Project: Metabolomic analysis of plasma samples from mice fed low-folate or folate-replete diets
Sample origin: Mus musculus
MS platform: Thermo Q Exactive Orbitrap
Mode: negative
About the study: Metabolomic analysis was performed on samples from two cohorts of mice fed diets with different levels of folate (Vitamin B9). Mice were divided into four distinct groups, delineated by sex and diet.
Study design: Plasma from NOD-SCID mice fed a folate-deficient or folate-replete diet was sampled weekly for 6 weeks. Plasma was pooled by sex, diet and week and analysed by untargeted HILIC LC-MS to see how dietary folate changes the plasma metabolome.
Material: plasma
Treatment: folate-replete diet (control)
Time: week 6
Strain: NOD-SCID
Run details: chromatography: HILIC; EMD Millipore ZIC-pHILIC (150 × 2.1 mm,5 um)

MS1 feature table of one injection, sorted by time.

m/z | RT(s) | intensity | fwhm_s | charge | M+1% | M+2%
194.869 | 416 | 4.1e5 | 159 | - | - | -
278.125 | 416 | 1.2e5 | 19 | - | - | -
264.088 | 416 | 7.0e4 | 18 | - | - | -
158.083 | 416 | 5.3e4 | 21 | - | - | -
305.038 | 416 | 3.5e4 | 12 | - | - | -
153.031 | 417 | 4.2e5 | 14 | 1 | 8 | -
216.099 | 417 | 2.4e5 | 14 | - | - | -
172.008 | 417 | 1.8e5 | 12 | - | - | -
126.056 | 417 | 3.7e4 | 32 | - | - | -
179.002 | 417 | 3.6e4 | 16 | - | - | -
230.104 | 419 | 2.7e5 | 19 | - | - | -
265.045 | 419 | 1.7e5 | 13 | - | - | -
102.056 | 419 | 8.1e4 | 18 | - | - | -
102.020 | 419 | 3.7e4 | 20 | - | - | -
376.072 | 419 | 3.7e4 | 14 | - | - | -
320.048 | 419 | 3.7e4 | 11 | - | - | -
284.034 | 420 | 6.0e4 | 17 | - | - | -
221.067 | 422 | 3.9e5 | 15 | - | - | -
161.010 | 422 | 9.5e4 | 15 | - | - | -
113.061 | 422 | 4.4e4 | 165 | - | - | -
228.932 | 423 | 4.0e4 | 53 | - | - | -
156.050 | 425 | 3.3e4 | 12 | - | - | -
215.068 | 426 | 6.0e4 | 14 | - | - | -
395.033 | 426 | 3.4e4 | 8 | - | - | -
233.078 | 427 | 1.4e5 | 14 | - | - | -
869.552 | 427 | 4.7e4 | 38 | - | - | -
260.918 | 427 | 3.8e4 | 73 | - | - | -
221.082 | 427 | 3.5e4 | 32 | - | - | -
196.867 | 428 | 3.4e5 | 160 | - | - | -
75.009 | 428 | 2.9e5 | 14 | - | - | -
143.046 | 428 | 1.5e5 | 14 | - | - | -
128.072 | 428 | 1.3e5 | 14 | - | - | -
157.026 | 428 | 8.1e4 | 13 | - | - | -
241.120 | 428 | 6.3e4 | 15 | - | - | -
116.067 | 428 | 5.9e4 | 6 | - | - | -
254.104 | 428 | 4.2e4 | 106 | - | - | -
226.109 | 428 | 4.0e4 | 72 | - | - | -
857.526 | 429 | 7.9e4 | 110 | - | - | -
113.036 | 429 | 6.9e4 | 20 | - | - | -
125.036 | 429 | 4.9e4 | 136 | - | - | -
